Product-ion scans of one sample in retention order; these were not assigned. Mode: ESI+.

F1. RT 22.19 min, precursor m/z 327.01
abundant (25-100%): 98.9850, 174.9929 | less abundant (5-25%): 251.0012

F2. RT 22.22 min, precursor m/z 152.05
abundant (25-100%): 88.1068, 134.1120, 152.0479 | less abundant (5-25%): 58.0662, 59.0741, 87.1006, 89.1101, 135.1154

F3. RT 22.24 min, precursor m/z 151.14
abundant (25-100%): 88.1068, 134.1120 | less abundant (5-25%): 58.0663, 59.0741, 87.1006, 151.1386 | low abundance (0-5%): 89.1102, 133.1279

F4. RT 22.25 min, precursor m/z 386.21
abundant (25-100%): 175.1197, 212.0964, 386.2088 | low abundance (0-5%): 350.1223

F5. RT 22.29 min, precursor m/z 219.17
abundant (25-100%): 159.0511, 177.0613 | less abundant (5-25%): 62.9827, 86.9939, 202.0580 | low abundance (0-5%): 152.0407, 153.0780

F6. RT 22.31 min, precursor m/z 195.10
abundant (25-100%): 89.0606, 195.1026 | less abundant (5-25%): 133.0865 | low abundance (0-5%): 71.9284, 149.0601

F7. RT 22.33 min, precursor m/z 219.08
abundant (25-100%): 159.0511, 219.0837 | less abundant (5-25%): 177.0617 | low abundance (0-5%): 62.9829, 86.9940, 202.0566, 205.1597, 208.8238

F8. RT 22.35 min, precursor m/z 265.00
abundant (25-100%): 223.9779, 241.9882, 256.0035

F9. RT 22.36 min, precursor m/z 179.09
abundant (25-100%): 62.9830, 88.0225, 137.0693, 179.0909 | less abundant (5-25%): 118.0205, 166.0026, 170.0462

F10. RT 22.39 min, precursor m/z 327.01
abundant (25-100%): 98.9851, 174.9931 | less abundant (5-25%): 251.0008

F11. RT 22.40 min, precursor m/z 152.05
abundant (25-100%): 88.1069, 134.1120, 152.0479 | less abundant (5-25%): 58.0663, 59.0741 | low abundance (0-5%): 87.1005, 89.1102, 135.1154

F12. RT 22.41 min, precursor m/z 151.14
abundant (25-100%): 88.1068, 134.1120 | less abundant (5-25%): 58.0663, 59.0741, 151.1387 | low abundance (0-5%): 87.1007, 89.0608, 89.1101, 133.1279

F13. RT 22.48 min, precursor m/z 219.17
abundant (25-100%): 159.0511, 177.0619 | less abundant (5-25%): 62.9827, 86.9937, 172.9533, 202.0570, 203.1435 | low abundance (0-5%): 144.9292, 156.1647

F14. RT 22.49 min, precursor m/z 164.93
abundant (25-100%): 119.0196, 142.0355, 164.9306 | less abundant (5-25%): 62.9830, 102.0559, 137.0303, 160.0459 | low abundance (0-5%): 100.0252, 116.9320

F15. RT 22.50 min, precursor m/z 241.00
abundant (25-100%): 213.9938, 223.9770, 224.0387, 232.0045 | less abundant (5-25%): 161.9723

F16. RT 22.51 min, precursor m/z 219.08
abundant (25-100%): 159.0511, 219.0837 | less abundant (5-25%): 177.0617 | low abundance (0-5%): 62.9829, 72.0221, 86.9939, 123.0540, 162.0480

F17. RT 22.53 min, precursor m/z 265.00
abundant (25-100%): 223.9779, 241.9885, 256.0039

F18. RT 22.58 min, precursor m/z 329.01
abundant (25-100%): 98.9850, 174.9932 | less abundant (5-25%): 176.9901, 252.9980 | low abundance (0-5%): 212.8087, 212.8289, 212.8515, 250.9995, 319.0767

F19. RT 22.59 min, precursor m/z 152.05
abundant (25-100%): 88.1069, 152.0479 | less abundant (5-25%): 58.0663, 59.0741, 134.1119 | low abundance (0-5%): 87.1008, 89.1100, 135.1158

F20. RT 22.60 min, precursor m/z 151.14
abundant (25-100%): 59.0741, 88.1069, 134.1120 | less abundant (5-25%): 58.0663, 87.1007, 151.1386 | low abundance (0-5%): 89.0606

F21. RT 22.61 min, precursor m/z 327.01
abundant (25-100%): 98.9850, 174.9928 | less abundant (5-25%): 251.0005

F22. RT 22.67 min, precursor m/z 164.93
abundant (25-100%): 119.0193, 142.0356, 164.9308 | less abundant (5-25%): 62.9828, 124.0255, 160.0460 | low abundance (0-5%): 102.0557, 137.0302, 143.0364

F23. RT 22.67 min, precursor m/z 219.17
abundant (25-100%): 159.0516, 177.0619 | less abundant (5-25%): 50.9981, 61.9116, 62.9829, 144.9277, 172.9528, 211.9583, 212.8330

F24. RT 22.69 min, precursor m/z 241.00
abundant (25-100%): 213.9938, 223.9777, 232.0044 | less abundant (5-25%): 115.9701

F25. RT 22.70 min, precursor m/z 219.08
abundant (25-100%): 159.0512, 219.0836 | less abundant (5-25%): 172.9531, 177.0621, 203.1433 | low abundance (0-5%): 68.0820, 74.9015, 80.9031, 86.9939, 144.9280, 149.8717

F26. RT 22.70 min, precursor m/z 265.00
abundant (25-100%): 223.9779, 241.9883, 256.0044

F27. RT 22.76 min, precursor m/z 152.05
abundant (25-100%): 152.0480 | less abundant (5-25%): 58.0663, 59.0741, 88.1069, 134.1119 | low abundance (0-5%): 60.0774, 67.0968, 89.0603, 89.1100, 105.9599, 134.0598

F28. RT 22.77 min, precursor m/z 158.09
abundant (25-100%): 158.0930 | less abundant (5-25%): 70.0663, 98.9765, 112.0876, 116.9727, 116.9869

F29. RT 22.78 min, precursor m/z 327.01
abundant (25-100%): 98.9850, 174.9930 | less abundant (5-25%): 251.0007

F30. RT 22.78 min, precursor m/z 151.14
abundant (25-100%): 58.0663, 59.0741, 88.1069, 134.1120 | less abundant (5-25%): 151.1382 | low abundance (0-5%): 89.0605, 89.1104

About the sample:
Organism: Flavobacterium_sp
Acquired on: Q Exactive
Study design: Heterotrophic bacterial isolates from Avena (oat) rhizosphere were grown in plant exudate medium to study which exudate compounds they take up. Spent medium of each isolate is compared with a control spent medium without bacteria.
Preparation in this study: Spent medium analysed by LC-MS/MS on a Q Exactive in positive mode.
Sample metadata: method: Q Exactive, positive mode, LC-MS/MS; treatment: bacterial isolate incubation in plant exudates; strain: URHB0058; material: spent medium
Data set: Avena isolates exudates uptake
MassIVE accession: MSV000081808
